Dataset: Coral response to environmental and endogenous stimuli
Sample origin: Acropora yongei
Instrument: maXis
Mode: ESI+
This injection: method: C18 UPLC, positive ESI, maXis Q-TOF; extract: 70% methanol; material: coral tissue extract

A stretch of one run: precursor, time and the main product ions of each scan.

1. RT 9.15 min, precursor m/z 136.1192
[134.094,12]|[133.079,6]|[129.166,5]|[122.094,7]|[121.089,100]|[120.081,49]|[119.074,15]|[117.071,6]|[116.061,7]|[115.054,6]|[108.083,8]|[107.072,7]|[106.064,10]|[104.070,8]|[103.055,4]|[95.080,8]|[95.067,8]|[94.070,2]|[93.059,12]|[91.054,18]

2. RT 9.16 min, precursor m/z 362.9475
[361.300,19]|[361.221,38]|[360.351,40]|[359.215,29]|[348.166,27]|[346.208,12]|[319.149,33]|[263.074,38]|[262.142,43]|[249.104,29]|[230.079,24]|[230.052,54]|[226.950,87]|[215.023,17]|[195.107,43]|[158.963,100]|[149.022,38]|[148.074,49]|[107.074,27]|[90.980,41]

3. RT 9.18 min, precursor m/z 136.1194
[134.170,2]|[134.097,20]|[122.090,8]|[121.089,100]|[120.080,28]|[119.076,7]|[118.069,6]|[107.079,14]|[106.066,33]|[104.060,7]|[103.054,7]|[96.081,7]|[95.068,6]|[94.064,4]|[93.075,5]|[92.060,7]

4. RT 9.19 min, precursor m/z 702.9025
[692.869,4]|[545.780,4]|[431.895,4]|[369.190,4]|[366.247,4]|[365.288,5]|[365.144,7]|[364.938,4]|[364.307,4]|[363.844,4]|[363.335,15]|[362.925,10]|[362.335,44]|[361.330,100]|[360.394,4]|[360.324,48]|[294.927,5]|[252.876,4]|[229.220,4]|[227.966,4]|[226.952,33]|[209.077,5]|[200.944,4]|[193.090,6]|[159.968,5]|[158.965,6]|[132.988,4]|[122.101,5]

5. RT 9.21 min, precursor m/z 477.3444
[475.360,34]|[475.317,41]|[418.286,14]|[417.365,15]|[417.289,60]|[395.213,13]|[394.308,11]|[366.195,11]|[365.196,67]|[349.214,11]|[343.215,11]|[330.171,16]|[317.161,14]|[305.170,34]|[297.098,11]|[253.072,13]|[243.941,17]|[198.017,34]|[193.050,11]|[171.064,57]|[154.058,15]|[153.056,100]|[136.041,19]|[135.048,21]|[135.007,12]|[125.067,24]|[123.045,17]|[107.048,20]

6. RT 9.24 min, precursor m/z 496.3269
[494.568,21]|[493.335,10]|[493.245,29]|[491.851,9]|[488.159,11]|[487.126,15]|[480.268,26]|[437.206,21]|[435.240,19]|[434.278,12]|[426.392,22]|[368.213,21]|[361.322,16]|[360.324,92]|[328.128,37]|[296.111,15]|[283.260,24]|[249.116,32]|[246.925,32]|[245.910,24]|[226.980,27]|[226.952,74]|[211.080,20]|[194.088,31]|[158.963,100]|[157.997,20]|[154.059,22]|[90.974,23]

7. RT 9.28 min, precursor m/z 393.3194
[391.196,8]|[363.175,7]|[284.297,6]|[282.187,6]|[281.176,9]|[280.158,6]|[190.927,5]|[167.038,6]|[158.957,5]|[151.024,7]|[150.026,30]|[149.024,100]|[122.034,7]|[121.034,4]|[60.045,6]

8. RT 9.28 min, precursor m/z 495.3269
[493.363,40]|[493.305,30]|[493.261,52]|[490.939,39]|[450.025,37]|[444.822,25]|[438.502,33]|[411.166,53]|[397.306,22]|[391.287,58]|[359.147,46]|[358.144,40]|[357.188,52]|[338.157,61]|[291.173,18]|[279.122,69]|[255.050,53]|[252.160,58]|[251.118,57]|[226.944,73]|[220.940,48]|[217.114,53]|[216.918,42]|[204.981,55]|[183.081,38]|[158.963,100]|[89.020,20]

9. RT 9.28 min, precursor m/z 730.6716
[728.893,2]|[698.851,2]|[544.857,3]|[479.785,2]|[458.879,3]|[435.349,2]|[413.261,2]|[406.956,2]|[398.898,2]|[396.303,2]|[395.298,9]|[395.158,2]|[394.301,26]|[393.298,100]|[392.950,2]|[392.414,2]|[392.280,10]|[391.284,29]|[388.852,5]|[384.237,2]|[362.944,2]|[361.325,3]|[321.864,2]|[255.193,3]|[252.878,2]|[226.957,6]|[158.964,4]|[94.871,3]

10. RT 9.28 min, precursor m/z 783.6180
[703.837,5]|[587.806,6]|[535.772,5]|[499.909,5]|[472.888,4]|[463.255,6]|[446.898,6]|[432.286,5]|[431.913,4]|[415.274,5]|[414.272,29]|[413.265,100]|[411.255,4]|[410.262,5]|[395.302,5]|[394.300,23]|[393.299,95]|[393.214,4]|[392.287,9]|[391.282,41]|[380.951,5]|[378.912,4]|[359.343,4]|[341.183,4]|[301.136,4]|[268.956,4]|[226.949,8]|[217.032,5]

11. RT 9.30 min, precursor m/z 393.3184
[391.275,15]|[391.234,12]|[346.185,11]|[284.295,16]|[281.170,15]|[279.165,11]|[253.127,14]|[247.948,11]|[226.949,12]|[168.030,17]|[167.026,15]|[157.017,21]|[151.050,6]|[150.027,14]|[149.022,100]

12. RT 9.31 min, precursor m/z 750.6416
[644.546,5]|[479.194,6]|[476.875,5]|[439.497,9]|[415.279,6]|[414.264,34]|[413.395,5]|[413.265,100]|[412.858,6]|[411.891,7]|[394.308,5]|[393.294,14]|[392.276,16]|[391.279,24]|[381.319,6]|[381.218,5]|[379.138,5]|[365.221,6]|[362.923,6]|[362.328,6]|[340.932,7]|[301.138,5]|[277.936,6]|[243.934,6]|[231.202,7]|[210.886,6]|[200.950,6]|[158.962,5]

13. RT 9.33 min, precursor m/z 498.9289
[497.347,14]|[497.201,10]|[496.298,15]|[488.233,6]|[456.817,8]|[444.842,8]|[435.838,11]|[365.103,12]|[364.233,13]|[357.838,10]|[341.311,12]|[322.888,9]|[315.111,12]|[285.233,13]|[253.111,13]|[247.917,12]|[236.927,15]|[226.952,42]|[199.021,11]|[184.892,11]|[171.062,8]|[159.117,5]|[158.963,100]|[158.192,9]|[153.092,14]|[90.977,16]

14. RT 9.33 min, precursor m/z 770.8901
[713.397,16]|[703.740,16]|[639.509,13]|[595.302,14]|[587.862,12]|[557.344,12]|[500.864,18]|[498.895,21]|[491.259,15]|[433.336,15]|[431.372,12]|[430.907,42]|[414.987,16]|[414.265,19]|[413.262,48]|[405.342,12]|[391.286,19]|[378.910,15]|[367.339,12]|[362.929,27]|[362.840,17]|[362.783,13]|[294.935,49]|[276.921,12]|[228.960,13]|[226.950,100]|[216.955,17]|[213.057,13]

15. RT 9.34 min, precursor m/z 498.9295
[497.379,20]|[496.336,13]|[478.531,12]|[442.176,12]|[433.187,15]|[431.251,17]|[431.197,16]|[429.261,24]|[408.244,17]|[390.837,13]|[342.887,18]|[307.157,14]|[297.132,17]|[294.937,17]|[286.192,17]|[250.862,15]|[244.100,15]|[226.951,100]|[223.137,16]|[211.150,25]|[210.950,12]|[176.976,20]|[159.967,14]|[158.962,95]|[131.073,16]|[121.009,24]|[107.969,11]|[90.989,16]

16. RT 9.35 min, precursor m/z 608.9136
[606.416,8]|[540.864,18]|[518.825,12]|[488.836,12]|[446.889,9]|[407.396,9]|[404.916,11]|[375.231,12]|[363.216,9]|[362.935,9]|[336.926,24]|[336.179,8]|[276.157,12]|[271.183,15]|[270.976,13]|[270.092,12]|[266.975,17]|[255.234,8]|[243.957,12]|[226.951,18]|[210.081,15]|[209.090,18]|[200.952,100]|[192.072,14]|[163.027,9]|[158.966,22]|[147.003,14]|[135.010,9]

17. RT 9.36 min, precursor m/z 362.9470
[361.235,39]|[346.245,22]|[345.183,59]|[343.152,28]|[323.068,14]|[303.149,24]|[268.313,49]|[263.158,47]|[227.952,27]|[226.949,46]|[219.095,29]|[218.136,31]|[205.115,37]|[165.130,42]|[158.965,100]|[135.121,20]|[123.041,27]|[105.069,38]|[90.984,42]

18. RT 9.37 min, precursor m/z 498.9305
[496.860,15]|[496.306,8]|[468.310,19]|[444.381,18]|[442.198,6]|[380.434,11]|[363.247,11]|[322.860,15]|[313.154,14]|[298.915,14]|[275.130,7]|[252.868,15]|[244.056,16]|[233.871,6]|[228.049,20]|[227.958,12]|[226.953,81]|[184.900,7]|[164.076,20]|[162.053,15]|[160.834,8]|[159.969,19]|[158.964,100]|[90.978,15]

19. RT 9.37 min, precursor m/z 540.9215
[539.343,7]|[538.576,6]|[520.555,8]|[499.299,10]|[483.173,11]|[480.329,10]|[472.744,9]|[466.860,13]|[458.866,6]|[393.309,6]|[336.923,10]|[309.138,12]|[297.252,9]|[295.156,12]|[285.287,7]|[282.149,5]|[271.052,10]|[261.144,11]|[238.111,11]|[226.953,10]|[226.875,10]|[202.017,7]|[201.226,6]|[200.951,100]|[158.959,13]|[135.007,12]|[132.987,13]|[123.043,8]

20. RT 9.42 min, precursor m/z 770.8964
[767.587,13]|[616.805,12]|[599.909,21]|[599.875,13]|[565.809,15]|[565.179,14]|[500.334,17]|[498.898,15]|[498.826,19]|[487.178,12]|[448.998,14]|[432.392,15]|[431.932,13]|[430.910,51]|[416.878,20]|[413.272,19]|[413.260,13]|[363.933,13]|[362.969,12]|[362.928,95]|[294.938,40]|[244.940,12]|[243.127,14]|[241.089,17]|[234.190,13]|[226.950,100]|[184.082,21]|[158.959,42]

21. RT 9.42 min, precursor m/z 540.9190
[539.258,10]|[538.586,12]|[521.253,10]|[497.281,10]|[480.262,8]|[378.913,14]|[372.898,15]|[340.124,16]|[311.283,13]|[310.937,16]|[279.165,11]|[268.952,11]|[266.964,13]|[256.265,14]|[252.877,15]|[226.951,15]|[202.954,16]|[200.952,100]|[197.972,28]|[187.976,16]|[158.969,10]

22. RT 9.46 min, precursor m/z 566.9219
[565.385,10]|[552.319,11]|[497.410,13]|[439.519,8]|[435.265,8]|[434.763,11]|[391.849,10]|[381.300,9]|[381.234,8]|[364.191,9]|[363.785,11]|[362.932,7]|[362.901,12]|[361.292,9]|[298.908,8]|[295.108,10]|[294.937,10]|[251.130,9]|[245.969,11]|[239.092,9]|[229.047,10]|[227.962,10]|[226.951,100]|[213.147,8]|[208.891,11]|[207.132,10]|[200.955,8]|[158.964,58]

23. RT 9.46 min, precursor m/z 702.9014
[700.497,12]|[670.785,10]|[669.821,14]|[475.226,11]|[462.257,11]|[434.879,14]|[432.877,16]|[431.921,14]|[430.911,15]|[395.902,13]|[382.020,17]|[363.925,12]|[362.928,56]|[362.855,16]|[341.116,16]|[333.212,12]|[324.178,10]|[305.106,16]|[294.939,24]|[258.952,12]|[227.959,18]|[226.952,100]|[226.836,11]|[209.948,13]|[184.081,16]|[179.061,10]|[158.965,26]|[129.986,10]

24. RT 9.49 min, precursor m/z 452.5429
[450.983,44]|[450.491,79]|[449.108,50]|[393.198,55]|[385.200,40]|[372.168,71]|[371.159,53]|[367.202,66]|[338.233,56]|[325.185,84]|[320.123,39]|[301.133,76]|[294.281,76]|[291.220,60]|[280.203,50]|[270.311,65]|[259.019,63]|[250.916,92]|[246.862,55]|[242.290,100]|[230.934,48]|[223.087,82]|[215.250,77]|[204.935,58]|[186.897,98]|[184.884,47]|[182.892,60]|[181.080,95]

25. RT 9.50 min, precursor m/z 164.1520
[156.206,6]|[150.122,9]|[149.117,34]|[148.113,17]|[147.131,9]|[147.083,10]|[146.088,7]|[136.108,19]|[135.920,4]|[135.103,100]|[134.096,68]|[133.074,5]|[122.060,8]|[121.084,13]|[120.157,3]|[120.080,44]|[119.073,14]|[118.068,11]|[107.070,10]|[106.065,7]|[102.048,11]|[94.067,10]|[93.071,7]

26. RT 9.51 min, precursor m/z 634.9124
[632.565,8]|[489.427,10]|[423.275,8]|[393.317,8]|[363.179,9]|[362.924,15]|[362.860,8]|[313.193,8]|[308.932,7]|[305.131,11]|[297.129,9]|[294.943,10]|[294.886,9]|[278.172,7]|[277.131,9]|[275.077,8]|[261.154,9]|[228.879,9]|[226.951,100]|[221.117,11]|[216.915,17]|[200.955,8]|[196.151,11]|[158.963,20]|[151.131,10]|[150.159,10]|[150.132,9]|[106.063,7]

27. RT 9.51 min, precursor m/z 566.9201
[565.328,9]|[565.286,8]|[564.297,9]|[557.792,6]|[547.322,10]|[501.334,9]|[481.268,7]|[466.860,7]|[436.205,6]|[429.312,8]|[408.885,10]|[393.285,6]|[364.872,6]|[362.928,13]|[322.868,6]|[298.926,6]|[294.934,8]|[267.118,9]|[264.924,7]|[227.950,9]|[226.989,10]|[226.951,100]|[202.153,10]|[159.974,11]|[158.967,57]|[125.979,7]|[114.844,6]|[90.976,9]

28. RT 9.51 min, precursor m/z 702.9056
[673.557,7]|[642.514,7]|[564.415,7]|[521.200,12]|[518.872,7]|[512.410,7]|[507.762,10]|[489.440,7]|[461.261,8]|[439.203,10]|[438.486,7]|[437.890,7]|[431.908,10]|[430.916,14]|[398.878,7]|[362.928,48]|[362.345,11]|[362.061,9]|[336.921,7]|[331.134,8]|[294.939,8]|[294.863,7]|[233.020,7]|[226.951,100]|[197.041,9]|[160.970,11]|[159.969,9]|[158.961,17]

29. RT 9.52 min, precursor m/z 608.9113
[546.433,7]|[514.881,6]|[498.921,6]|[487.382,8]|[478.256,7]|[464.297,8]|[456.937,7]|[393.309,7]|[378.922,9]|[349.125,9]|[336.925,16]|[294.934,8]|[270.980,7]|[269.126,6]|[268.940,8]|[255.231,10]|[252.871,7]|[235.133,9]|[234.992,6]|[226.949,19]|[201.966,7]|[200.954,100]|[197.981,8]|[184.890,8]|[184.138,8]|[158.959,7]|[135.003,17]|[129.984,9]

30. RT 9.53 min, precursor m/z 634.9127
[633.247,7]|[632.486,9]|[573.474,6]|[565.372,8]|[530.415,6]|[502.793,5]|[442.191,6]|[430.915,7]|[390.371,8]|[373.192,8]|[370.199,5]|[363.999,10]|[363.957,7]|[363.263,6]|[363.149,6]|[362.922,5]|[361.263,5]|[333.275,7]|[321.251,8]|[315.841,7]|[296.859,6]|[295.855,6]|[294.938,6]|[228.956,7]|[226.950,100]|[197.970,7]|[158.965,30]|[150.128,7]

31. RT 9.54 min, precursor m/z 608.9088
[606.589,9]|[606.421,9]|[591.867,15]|[582.833,11]|[565.116,9]|[559.383,10]|[546.448,9]|[512.896,10]|[460.237,10]|[449.912,9]|[446.899,14]|[433.181,13]|[396.842,10]|[393.290,9]|[338.923,13]|[336.928,22]|[323.180,12]|[310.938,10]|[305.163,9]|[291.112,10]|[270.986,14]|[268.934,13]|[239.955,10]|[226.956,11]|[200.953,100]|[197.081,10]|[158.965,14]|[135.001,8]

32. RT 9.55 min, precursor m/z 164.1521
[155.934,5]|[150.115,7]|[149.119,40]|[148.113,8]|[146.094,7]|[142.017,6]|[136.108,21]|[135.102,100]|[134.097,68]|[133.081,10]|[125.084,8]|[123.100,9]|[122.089,10]|[121.087,12]|[120.081,32]|[115.055,4]|[107.073,10]|[106.067,7]|[94.068,6]|[91.053,10]

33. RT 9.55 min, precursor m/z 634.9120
[633.369,8]|[592.814,6]|[576.344,8]|[575.255,6]|[569.536,6]|[504.890,7]|[462.107,9]|[452.493,7]|[429.838,8]|[382.871,6]|[367.835,8]|[362.931,13]|[362.838,6]|[320.864,8]|[319.183,7]|[303.228,6]|[300.072,7]|[294.944,7]|[292.852,6]|[277.137,6]|[239.954,7]|[227.952,8]|[226.950,100]|[209.075,6]|[195.068,6]|[158.963,11]|[151.126,7]|[150.132,7]

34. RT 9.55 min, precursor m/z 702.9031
[701.366,8]|[699.549,7]|[658.353,7]|[637.417,8]|[598.886,10]|[566.875,8]|[507.855,8]|[438.876,7]|[432.872,7]|[430.925,25]|[429.913,7]|[364.894,8]|[362.928,36]|[361.318,7]|[354.158,7]|[294.941,29]|[265.964,9]|[242.926,11]|[228.951,7]|[226.951,100]|[223.092,8]|[216.923,7]|[200.957,8]|[190.921,8]|[184.075,9]|[158.964,28]|[137.052,8]|[135.003,8]

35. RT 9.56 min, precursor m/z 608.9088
[606.502,12]|[606.410,11]|[590.486,10]|[434.879,11]|[434.279,11]|[378.917,11]|[362.943,11]|[355.084,12]|[341.167,12]|[336.930,28]|[329.245,12]|[328.174,11]|[324.159,14]|[320.846,12]|[294.937,12]|[281.173,12]|[268.942,10]|[226.948,45]|[218.915,13]|[217.131,14]|[201.960,10]|[200.951,100]|[197.085,14]|[181.032,11]|[158.963,26]|[134.998,15]|[132.982,14]|[109.101,17]

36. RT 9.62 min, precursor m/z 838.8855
[749.481,20]|[703.864,13]|[683.308,15]|[583.535,13]|[566.890,20]|[499.905,19]|[498.897,41]|[490.890,14]|[463.238,16]|[447.892,15]|[431.903,13]|[430.918,91]|[421.206,16]|[405.916,12]|[363.938,11]|[362.928,100]|[336.923,16]|[311.937,12]|[309.174,15]|[294.937,20]|[288.047,13]|[282.976,13]|[265.955,17]|[227.956,13]|[226.954,43]|[158.964,13]|[147.124,19]|[123.937,21]

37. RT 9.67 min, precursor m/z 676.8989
[645.361,17]|[642.442,17]|[561.350,18]|[547.265,14]|[544.475,14]|[505.454,14]|[404.905,15]|[390.849,17]|[385.294,17]|[362.921,23]|[338.944,17]|[336.928,50]|[301.284,27]|[298.110,15]|[294.934,15]|[279.188,25]|[275.163,16]|[271.074,19]|[270.979,15]|[268.988,15]|[266.958,16]|[226.950,34]|[216.923,34]|[200.953,100]|[197.972,21]|[191.067,14]|[158.964,20]|[149.095,21]

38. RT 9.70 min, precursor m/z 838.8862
[834.529,10]|[718.845,11]|[666.821,11]|[650.883,12]|[634.792,10]|[591.564,10]|[585.809,9]|[566.882,19]|[526.181,12]|[498.905,31]|[465.218,8]|[456.868,14]|[447.919,10]|[430.916,44]|[425.008,9]|[416.883,17]|[404.925,14]|[363.928,11]|[362.926,100]|[361.984,10]|[359.927,10]|[336.924,17]|[328.907,11]|[294.944,20]|[265.961,9]|[242.919,8]|[226.952,57]|[158.962,27]

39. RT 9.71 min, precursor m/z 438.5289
[436.287,37]|[434.650,63]|[419.234,48]|[418.929,52]|[395.307,46]|[390.865,69]|[376.902,54]|[371.148,69]|[356.349,31]|[322.867,87]|[309.144,95]|[222.184,88]|[221.079,84]|[195.112,66]|[187.226,73]|[184.032,78]|[158.964,82]|[115.081,100]|[107.968,97]

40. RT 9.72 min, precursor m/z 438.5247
[371.822,59]|[371.177,67]|[371.147,88]|[351.223,29]|[329.234,62]|[315.158,76]|[305.167,88]|[301.207,59]|[295.151,93]|[271.126,95]|[270.320,52]|[260.905,33]|[252.130,74]|[252.098,86]|[235.131,84]|[214.254,86]|[209.072,67]|[208.143,100]|[184.891,72]|[178.129,36]|[174.951,88]|[172.943,31]|[99.046,93]|[93.068,86]

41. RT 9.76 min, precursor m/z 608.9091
[599.621,7]|[575.832,7]|[480.267,7]|[467.534,7]|[418.362,7]|[378.917,8]|[377.048,8]|[352.852,7]|[336.937,7]|[320.862,7]|[310.945,9]|[270.981,16]|[268.945,7]|[265.960,10]|[250.159,7]|[246.112,7]|[238.937,11]|[226.948,23]|[217.140,9]|[202.948,7]|[201.951,8]|[200.951,100]|[185.894,7]|[159.968,7]|[158.970,9]|[135.000,7]|[133.099,8]|[123.045,9]

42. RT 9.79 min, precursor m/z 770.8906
[767.603,5]|[696.359,6]|[608.864,7]|[573.491,6]|[566.819,8]|[549.843,8]|[526.858,6]|[502.854,6]|[496.829,6]|[466.533,6]|[440.889,7]|[434.834,7]|[430.920,33]|[416.859,7]|[413.266,7]|[363.311,6]|[362.923,42]|[362.807,6]|[362.352,6]|[336.925,8]|[294.943,17]|[270.976,6]|[263.161,7]|[226.952,100]|[164.129,8]|[159.964,6]|[158.961,9]|[90.980,9]

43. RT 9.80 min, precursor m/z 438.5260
[420.287,51]|[371.160,53]|[368.385,53]|[365.188,54]|[335.170,56]|[315.133,54]|[280.240,91]|[277.197,54]|[256.887,53]|[254.872,50]|[194.116,33]|[185.884,73]|[179.101,74]|[158.969,43]|[128.951,100]

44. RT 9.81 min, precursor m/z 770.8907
[767.440,11]|[736.466,12]|[641.853,13]|[607.362,13]|[591.938,17]|[498.901,24]|[498.801,13]|[489.902,12]|[451.926,12]|[430.912,30]|[411.193,13]|[410.895,16]|[362.928,65]|[331.004,12]|[321.153,10]|[295.943,11]|[294.940,30]|[280.887,11]|[257.069,11]|[234.894,11]|[228.967,15]|[226.950,100]|[221.144,13]|[218.930,12]|[162.938,12]|[158.963,24]|[107.972,11]|[106.952,15]

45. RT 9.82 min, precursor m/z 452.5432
[450.312,44]|[413.262,53]|[391.243,51]|[387.226,48]|[385.193,67]|[384.053,48]|[379.185,47]|[366.367,34]|[362.860,70]|[347.197,63]|[298.905,59]|[296.772,34]|[281.124,49]|[252.125,70]|[231.067,59]|[226.947,100]|[200.952,40]|[167.100,73]|[123.045,62]

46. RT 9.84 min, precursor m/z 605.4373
[602.859,16]|[499.473,20]|[493.290,19]|[465.249,16]|[456.848,14]|[446.923,14]|[434.262,16]|[424.062,16]|[391.303,14]|[378.899,14]|[377.270,14]|[362.917,15]|[336.927,31]|[330.110,16]|[309.212,19]|[289.105,16]|[277.114,20]|[268.949,15]|[267.206,16]|[265.965,26]|[227.968,26]|[226.953,41]|[225.073,16]|[200.952,100]|[193.100,14]|[158.964,14]|[123.041,14]|[96.088,19]

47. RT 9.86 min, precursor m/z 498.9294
[497.349,5]|[497.287,7]|[496.501,6]|[496.346,4]|[496.271,11]|[467.269,14]|[456.319,9]|[421.296,10]|[408.213,12]|[382.160,12]|[301.215,9]|[230.919,8]|[229.246,9]|[228.954,9]|[226.952,68]|[217.114,15]|[209.076,7]|[184.884,6]|[163.149,12]|[162.938,10]|[161.167,5]|[159.967,14]|[158.965,100]|[140.962,7]|[138.061,15]|[129.051,16]|[90.978,5]

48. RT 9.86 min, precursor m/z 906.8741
[769.272,16]|[761.273,15]|[687.183,12]|[667.799,14]|[624.855,14]|[592.864,11]|[569.808,14]|[567.900,12]|[566.875,28]|[564.864,13]|[548.836,14]|[500.897,11]|[498.909,35]|[498.828,11]|[497.198,14]|[488.877,12]|[437.211,13]|[430.916,100]|[427.845,11]|[416.867,12]|[393.317,12]|[379.934,12]|[362.927,45]|[336.925,14]|[226.950,48]|[200.958,15]|[181.088,14]|[158.966,12]

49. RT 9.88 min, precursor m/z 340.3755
[337.406,32]|[322.341,31]|[316.696,50]|[311.121,33]|[299.321,31]|[243.267,49]|[235.135,30]|[226.257,42]|[186.189,34]|[165.040,42]|[144.136,43]|[137.096,49]|[137.052,43]|[135.120,33]|[135.002,31]|[132.125,34]|[131.125,52]|[130.122,48]|[116.107,59]|[113.095,35]|[111.119,41]|[102.091,100]|[100.073,35]|[98.058,33]|[97.101,48]|[97.060,37]|[95.082,30]|[88.080,47]

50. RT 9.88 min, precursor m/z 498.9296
[497.272,13]|[497.241,7]|[496.850,14]|[479.879,9]|[457.310,10]|[456.302,9]|[451.375,8]|[409.258,7]|[362.851,12]|[300.879,10]|[295.111,8]|[294.943,10]|[267.117,13]|[252.908,10]|[252.870,14]|[248.917,7]|[230.927,7]|[227.950,8]|[226.951,100]|[226.877,15]|[193.085,10]|[184.883,8]|[162.938,9]|[159.965,16]|[158.963,92]|[154.049,7]|[116.056,10]|[90.977,12]

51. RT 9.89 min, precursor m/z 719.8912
[596.794,16]|[544.888,17]|[540.907,20]|[498.902,18]|[467.530,22]|[466.534,16]|[447.907,31]|[444.866,20]|[418.880,16]|[409.161,21]|[382.299,43]|[381.295,80]|[379.919,18]|[378.915,19]|[362.348,16]|[358.162,21]|[336.925,19]|[304.240,22]|[286.939,18]|[280.910,19]|[267.114,15]|[244.853,17]|[243.937,20]|[242.922,18]|[227.951,33]|[226.953,100]|[200.949,21]|[132.982,24]
